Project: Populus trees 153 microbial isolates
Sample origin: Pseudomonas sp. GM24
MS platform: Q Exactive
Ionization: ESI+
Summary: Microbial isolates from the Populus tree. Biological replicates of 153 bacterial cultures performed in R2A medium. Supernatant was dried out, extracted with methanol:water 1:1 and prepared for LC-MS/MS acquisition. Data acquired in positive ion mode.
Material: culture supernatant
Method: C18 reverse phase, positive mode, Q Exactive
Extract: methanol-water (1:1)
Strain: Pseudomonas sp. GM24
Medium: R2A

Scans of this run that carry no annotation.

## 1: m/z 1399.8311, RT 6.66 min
BEGIN PEAKS
{256.191, 18}
{329.182, 13}
{371.218, 11}
{442.267, 11}
{454.255, 53}
{472.266, 35}
{567.339, 100}
{585.350, 55}
{698.434, 28}
{767.455, 22}
END PEAKS

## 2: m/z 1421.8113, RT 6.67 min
BEGIN PEAKS
{157.973, 3}
{157.980, 4}
{568.345, 3}
{569.346, 4}
{587.355, 2}
{1051.600, 17}
{1246.770, 3}
{1403.812, 3}
{1404.801, 3}
{1421.812, 100}
END PEAKS

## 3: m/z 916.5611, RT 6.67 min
BEGIN PEAKS
{228.196, 23}
{256.191, 70}
{312.155, 13}
{371.218, 29}
{428.239, 13}
{454.255, 100}
{455.259, 13}
{472.266, 35}
{567.339, 60}
{585.349, 12}
END PEAKS

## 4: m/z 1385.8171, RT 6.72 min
BEGIN PEAKS
{256.191, 26}
{329.182, 15}
{371.218, 13}
{440.239, 52}
{458.250, 29}
{553.323, 100}
{567.339, 13}
{571.334, 53}
{684.418, 29}
{753.440, 22}
END PEAKS

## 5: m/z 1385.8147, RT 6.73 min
BEGIN PEAKS
{242.150, 14}
{256.191, 27}
{329.182, 18}
{371.217, 17}
{440.239, 63}
{458.250, 33}
{553.323, 100}
{571.334, 55}
{684.419, 23}
{753.440, 25}
END PEAKS

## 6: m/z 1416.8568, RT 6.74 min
BEGIN PEAKS
{256.191, 13}
{442.266, 12}
{454.255, 37}
{472.265, 26}
{567.339, 100}
{568.343, 12}
{585.350, 70}
{698.434, 35}
{767.455, 31}
{785.465, 12}
END PEAKS

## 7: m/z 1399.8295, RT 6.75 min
BEGIN PEAKS
{256.191, 19}
{329.182, 10}
{371.218, 11}
{442.266, 9}
{454.255, 51}
{472.265, 33}
{567.339, 100}
{585.350, 50}
{698.434, 27}
{767.454, 20}
END PEAKS

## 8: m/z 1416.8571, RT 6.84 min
BEGIN PEAKS
{256.191, 14}
{329.182, 8}
{454.256, 34}
{472.266, 27}
{567.339, 100}
{568.341, 9}
{585.349, 60}
{698.434, 34}
{767.455, 30}
{880.539, 9}
END PEAKS

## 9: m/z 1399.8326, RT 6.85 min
BEGIN PEAKS
{256.191, 18}
{329.182, 11}
{371.217, 10}
{454.255, 53}
{472.265, 28}
{567.339, 100}
{568.342, 14}
{585.350, 40}
{698.435, 24}
{767.454, 19}
END PEAKS

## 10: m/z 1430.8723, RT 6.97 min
BEGIN PEAKS
{256.191, 14}
{454.255, 37}
{472.266, 31}
{567.339, 100}
{568.342, 11}
{585.350, 65}
{698.434, 40}
{767.455, 34}
{785.466, 13}
{880.539, 14}
END PEAKS

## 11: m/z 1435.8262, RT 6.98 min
BEGIN PEAKS
{568.344, 3}
{586.357, 4}
{700.448, 3}
{913.231, 3}
{1065.619, 11}
{1066.622, 4}
{1096.189, 3}
{1239.458, 3}
{1411.436, 3}
{1435.826, 100}
END PEAKS

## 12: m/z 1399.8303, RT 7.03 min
BEGIN PEAKS
{256.191, 24}
{329.182, 13}
{371.218, 15}
{440.239, 55}
{442.266, 10}
{458.250, 38}
{553.323, 100}
{571.334, 58}
{684.418, 29}
{753.439, 31}
END PEAKS

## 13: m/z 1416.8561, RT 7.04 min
BEGIN PEAKS
{256.191, 18}
{329.182, 12}
{371.218, 12}
{440.239, 47}
{458.250, 35}
{553.323, 100}
{571.334, 74}
{684.418, 40}
{753.439, 35}
{866.523, 14}
END PEAKS

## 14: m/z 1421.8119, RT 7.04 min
BEGIN PEAKS
{157.979, 5}
{511.004, 5}
{914.208, 5}
{972.728, 5}
{1051.600, 24}
{1174.087, 5}
{1265.438, 5}
{1285.647, 5}
{1357.631, 5}
{1421.813, 100}
END PEAKS

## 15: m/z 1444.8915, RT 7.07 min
BEGIN PEAKS
{284.222, 16}
{329.182, 12}
{442.266, 14}
{482.287, 44}
{500.297, 31}
{595.370, 100}
{613.381, 56}
{726.466, 28}
{795.486, 23}
{908.574, 10}
END PEAKS

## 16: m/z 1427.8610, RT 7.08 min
BEGIN PEAKS
{242.150, 12}
{284.222, 29}
{399.249, 14}
{442.267, 13}
{482.287, 48}
{500.297, 34}
{595.370, 100}
{613.381, 50}
{726.465, 23}
{795.487, 27}
END PEAKS

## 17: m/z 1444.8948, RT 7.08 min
BEGIN PEAKS
{284.222, 19}
{329.183, 11}
{442.267, 14}
{482.286, 42}
{500.297, 30}
{595.371, 100}
{613.381, 55}
{726.466, 26}
{795.486, 33}
{813.497, 14}
END PEAKS

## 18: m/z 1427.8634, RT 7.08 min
BEGIN PEAKS
{242.150, 16}
{284.222, 22}
{329.182, 15}
{399.248, 16}
{482.286, 47}
{500.296, 40}
{595.370, 100}
{613.381, 54}
{726.465, 20}
{795.487, 20}
END PEAKS

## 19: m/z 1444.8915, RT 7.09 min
BEGIN PEAKS
{284.222, 21}
{329.182, 14}
{399.249, 15}
{482.286, 57}
{500.298, 31}
{595.370, 100}
{613.381, 61}
{726.464, 40}
{795.488, 23}
{908.567, 13}
END PEAKS

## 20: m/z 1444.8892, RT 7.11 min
BEGIN PEAKS
{284.222, 17}
{329.182, 18}
{482.286, 47}
{500.295, 26}
{581.354, 16}
{595.371, 100}
{596.373, 11}
{613.381, 60}
{726.465, 30}
{795.488, 24}
END PEAKS

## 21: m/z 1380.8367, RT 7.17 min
BEGIN PEAKS
{228.196, 30}
{256.191, 54}
{294.146, 28}
{311.171, 92}
{312.156, 27}
{407.229, 22}
{424.256, 100}
{454.255, 87}
{537.340, 25}
{567.339, 80}
END PEAKS

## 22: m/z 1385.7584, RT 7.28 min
BEGIN PEAKS
{101.071, 17}
{228.196, 38}
{256.191, 66}
{284.161, 16}
{312.156, 32}
{329.183, 27}
{454.255, 100}
{567.340, 66}
{585.296, 41}
{698.380, 24}
END PEAKS

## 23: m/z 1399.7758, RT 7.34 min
BEGIN PEAKS
{228.196, 30}
{242.150, 26}
{256.191, 57}
{329.182, 27}
{330.112, 31}
{442.266, 24}
{454.255, 85}
{472.212, 29}
{585.296, 100}
{698.379, 38}
END PEAKS

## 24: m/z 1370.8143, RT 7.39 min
BEGIN PEAKS
{228.196, 26}
{256.191, 49}
{312.156, 32}
{329.182, 22}
{426.223, 16}
{454.255, 79}
{539.307, 24}
{567.339, 100}
{572.293, 15}
{680.423, 25}
END PEAKS

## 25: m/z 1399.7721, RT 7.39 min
BEGIN PEAKS
{228.196, 42}
{256.191, 78}
{284.160, 20}
{312.156, 37}
{425.239, 17}
{454.255, 100}
{567.340, 88}
{572.293, 16}
{585.295, 25}
{680.424, 15}
END PEAKS

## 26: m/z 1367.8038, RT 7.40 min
BEGIN PEAKS
{228.196, 36}
{256.191, 67}
{284.161, 18}
{312.156, 33}
{329.182, 21}
{454.255, 100}
{539.345, 21}
{567.339, 92}
{572.293, 15}
{680.424, 20}
END PEAKS

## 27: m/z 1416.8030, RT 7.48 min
BEGIN PEAKS
{228.196, 26}
{256.191, 52}
{312.155, 28}
{329.182, 19}
{442.266, 12}
{454.255, 72}
{539.343, 12}
{567.339, 100}
{585.348, 17}
{698.380, 26}
END PEAKS

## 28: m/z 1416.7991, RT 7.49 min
BEGIN PEAKS
{228.196, 27}
{256.191, 61}
{284.161, 18}
{312.155, 31}
{329.182, 19}
{454.255, 91}
{539.345, 18}
{567.339, 100}
{585.349, 14}
{698.381, 23}
END PEAKS

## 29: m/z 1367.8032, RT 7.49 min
BEGIN PEAKS
{228.196, 34}
{256.191, 67}
{284.161, 15}
{312.155, 35}
{329.182, 21}
{454.255, 96}
{539.344, 20}
{567.339, 100}
{572.293, 15}
{680.423, 25}
END PEAKS

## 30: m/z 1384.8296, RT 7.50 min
BEGIN PEAKS
{228.196, 23}
{256.191, 47}
{312.155, 27}
{329.182, 16}
{454.255, 82}
{539.344, 17}
{567.339, 100}
{568.342, 14}
{572.293, 18}
{680.423, 27}
END PEAKS

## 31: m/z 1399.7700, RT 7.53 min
BEGIN PEAKS
{228.196, 36}
{242.150, 20}
{256.191, 63}
{284.160, 20}
{312.156, 28}
{329.182, 24}
{454.255, 78}
{567.339, 100}
{568.341, 24}
{581.353, 18}
END PEAKS

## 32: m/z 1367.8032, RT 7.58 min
BEGIN PEAKS
{228.196, 36}
{256.191, 61}
{284.161, 19}
{312.156, 35}
{329.182, 22}
{442.266, 17}
{454.255, 99}
{539.344, 21}
{567.339, 100}
{680.423, 22}
END PEAKS

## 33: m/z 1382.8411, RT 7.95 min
BEGIN PEAKS
{240.196, 34}
{256.191, 49}
{284.161, 30}
{312.156, 49}
{329.182, 43}
{438.260, 100}
{442.266, 32}
{454.255, 64}
{551.344, 92}
{567.340, 70}
END PEAKS

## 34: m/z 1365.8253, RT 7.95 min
BEGIN PEAKS
{240.196, 46}
{242.150, 20}
{312.156, 37}
{329.182, 20}
{438.260, 97}
{442.266, 20}
{523.349, 27}
{551.344, 100}
{572.293, 18}
{664.429, 22}
END PEAKS

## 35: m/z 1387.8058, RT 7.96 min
BEGIN PEAKS
{134.921, 3}
{154.201, 4}
{321.783, 3}
{568.340, 4}
{579.066, 3}
{595.461, 4}
{787.170, 3}
{978.392, 4}
{1033.595, 10}
{1387.807, 100}
END PEAKS

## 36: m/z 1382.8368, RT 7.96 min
BEGIN PEAKS
{242.150, 35}
{256.191, 63}
{284.161, 30}
{312.156, 48}
{329.182, 37}
{438.260, 67}
{442.265, 30}
{454.255, 100}
{551.344, 73}
{567.339, 90}
END PEAKS
